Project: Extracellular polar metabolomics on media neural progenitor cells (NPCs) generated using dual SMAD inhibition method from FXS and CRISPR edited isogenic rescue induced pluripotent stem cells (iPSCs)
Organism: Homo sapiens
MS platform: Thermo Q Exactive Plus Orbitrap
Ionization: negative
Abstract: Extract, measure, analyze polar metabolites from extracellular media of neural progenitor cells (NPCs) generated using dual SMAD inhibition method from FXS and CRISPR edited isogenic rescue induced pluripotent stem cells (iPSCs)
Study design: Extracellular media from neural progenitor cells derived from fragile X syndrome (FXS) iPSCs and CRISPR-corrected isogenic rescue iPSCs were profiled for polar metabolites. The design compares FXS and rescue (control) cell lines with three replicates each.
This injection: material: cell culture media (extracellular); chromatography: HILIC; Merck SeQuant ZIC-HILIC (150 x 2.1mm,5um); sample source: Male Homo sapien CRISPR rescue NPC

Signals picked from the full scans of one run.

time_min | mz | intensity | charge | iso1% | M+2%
8.51 | 148.062 | 1.2e5 | - | - | -
8.51 | 194.939 | 1.1e5 | - | - | -
8.51 | 172.969 | 9.6e4 | - | - | -
8.51 | 140.034 | 9.4e4 | - | - | -
8.51 | 96.055 | 8.7e4 | - | - | -
8.51 | 203.056 | 8.7e4 | - | - | -
8.51 | 165.077 | 8.3e4 | - | - | -
8.51 | 118.003 | 7.9e4 | - | - | -
8.51 | 209.934 | 7.3e4 | - | - | -
8.51 | 189.040 | 6.4e4 | - | - | -
8.51 | 234.921 | 2.5e5 | - | - | -
8.53 | 233.924 | 4.3e5 | - | - | -
8.53 | 272.087 | 2.4e5 | 1 | 15 | 5
8.53 | 193.090 | 9.4e4 | - | - | -
8.53 | 287.912 | 5.8e4 | - | - | -
8.56 | 286.912 | 3.1e5 | - | - | -
8.56 | 337.968 | 2.3e5 | - | - | -
8.56 | 104.030 | 9.9e4 | - | - | -
8.56 | 258.071 | 7.5e4 | - | - | -
8.56 | 364.889 | 6.3e4 | - | - | -
8.56 | 355.978 | 3.7e5 | 1 | 16 | 13
8.56 | 284.099 | 3.0e5 | - | - | -
8.56 | 231.060 | 2.6e5 | - | - | -
8.58 | 182.012 | 1.5e5 | - | - | -
8.58 | 279.997 | 1.4e5 | - | - | -
8.58 | 170.081 | 7.4e4 | - | - | -
8.58 | 280.005 | 6.6e4 | - | - | -
8.58 | 193.061 | 6.6e4 | - | - | -
8.58 | 122.043 | 5.6e4 | - | - | -
8.58 | 278.999 | 2.0e5 | - | - | -
8.60 | 72.008 | 3.2e5 | - | - | -
8.60 | 144.066 | 3.1e5 | - | - | -
8.60 | 235.072 | 2.5e5 | - | - | -
8.60 | 110.975 | 2.0e5 | - | - | -
8.60 | 148.014 | 1.2e5 | - | - | -
8.60 | 164.001 | 1.1e5 | - | - | -
8.60 | 237.060 | 9.6e4 | - | - | -
8.60 | 224.056 | 7.4e4 | - | - | -
8.60 | 371.132 | 5.7e4 | - | - | -
8.63 | 150.022 | 4.0e5 | - | - | -
8.63 | 273.071 | 2.0e5 | 1 | 6 | -
8.63 | 120.995 | 1.5e5 | - | - | -
8.63 | 398.989 | 1.3e5 | - | - | -
8.63 | 135.030 | 1.2e5 | - | - | -
8.63 | 353.028 | 1.1e5 | - | - | -
8.63 | 295.052 | 9.2e4 | - | - | -
8.63 | 92.974 | 8.4e4 | - | - | -
8.63 | 140.045 | 7.5e4 | - | - | -
8.63 | 164.082 | 6.3e4 | - | - | -
8.63 | 457.956 | 6.2e4 | 1 | 26 | 18
8.63 | 301.053 | 6.1e4 | - | - | -
8.63 | 411.057 | 5.9e4 | - | - | -
8.63 | 331.046 | 7.7e4 | - | - | -
8.65 | 315.081 | 5.5e5 | - | - | -
8.65 | 147.042 | 2.9e5 | - | - | -
8.65 | 475.966 | 1.2e5 | 1 | 25 | -
8.65 | 314.097 | 1.1e5 | - | - | -
8.65 | 104.030 | 1.0e5 | - | - | -
8.65 | 180.033 | 9.7e4 | - | - | -
8.65 | 152.059 | 8.9e4 | - | - | -
8.65 | 399.985 | 6.7e4 | - | - | -
8.65 | 266.005 | 6.4e4 | - | - | -
8.65 | 131.090 | 5.9e4 | - | - | -
8.68 | 159.029 | 5.9e5 | - | - | -
8.68 | 80.964 | 5.7e5 | - | - | -
8.68 | 337.063 | 2.4e5 | 1 | 9 | -
8.68 | 267.012 | 1.9e5 | 1 | 6 | 10
8.68 | 297.022 | 1.6e5 | 1 | 7 | 11
8.68 | 135.011 | 1.1e5 | - | - | -
8.68 | 315.069 | 8.7e4 | 1 | 15 | -
8.68 | 128.029 | 8.6e4 | - | - | -
8.68 | 273.058 | 7.3e4 | - | - | -
8.68 | 153.055 | 7.1e4 | - | - | -
8.68 | 114.027 | 7.0e4 | - | - | -
8.68 | 289.036 | 6.3e4 | - | - | -
8.68 | 275.994 | 5.8e4 | - | - | -
8.68 | 337.051 | 1.1e5 | 1 | 14 | 11
8.68 | 379.978 | 7.0e4 | - | - | -
8.70 | 397.989 | 6.6e5 | - | - | -
8.70 | 129.038 | 6.0e5 | - | - | -
8.70 | 168.027 | 4.5e5 | - | - | -
8.70 | 320.011 | 3.9e5 | - | - | -
8.70 | 156.029 | 2.5e5 | - | - | -
8.70 | 94.976 | 2.4e5 | - | - | -
8.70 | 94.991 | 1.7e5 | - | - | -
8.70 | 151.062 | 1.3e5 | - | - | -
8.70 | 359.045 | 1.2e5 | 1 | 10 | -
8.70 | 146.101 | 1.2e5 | - | - | -
8.70 | 166.050 | 1.1e5 | - | - | -
8.70 | 154.050 | 9.0e4 | - | - | -
8.70 | 341.993 | 6.5e4 | - | - | -
8.70 | 316.085 | 6.3e4 | - | - | -
8.70 | 118.021 | 6.1e4 | - | - | -
8.72 | 175.037 | 7.3e4 | - | - | -
8.72 | 136.039 | 6.6e4 | - | - | -
8.75 | 247.039 | 2.8e5 | 1 | 3 | -
8.75 | 176.044 | 1.8e5 | - | - | -
8.75 | 74.992 | 1.6e5 | - | - | -
8.75 | 185.111 | 1.2e5 | - | - | -
8.75 | 238.108 | 1.1e5 | - | - | -
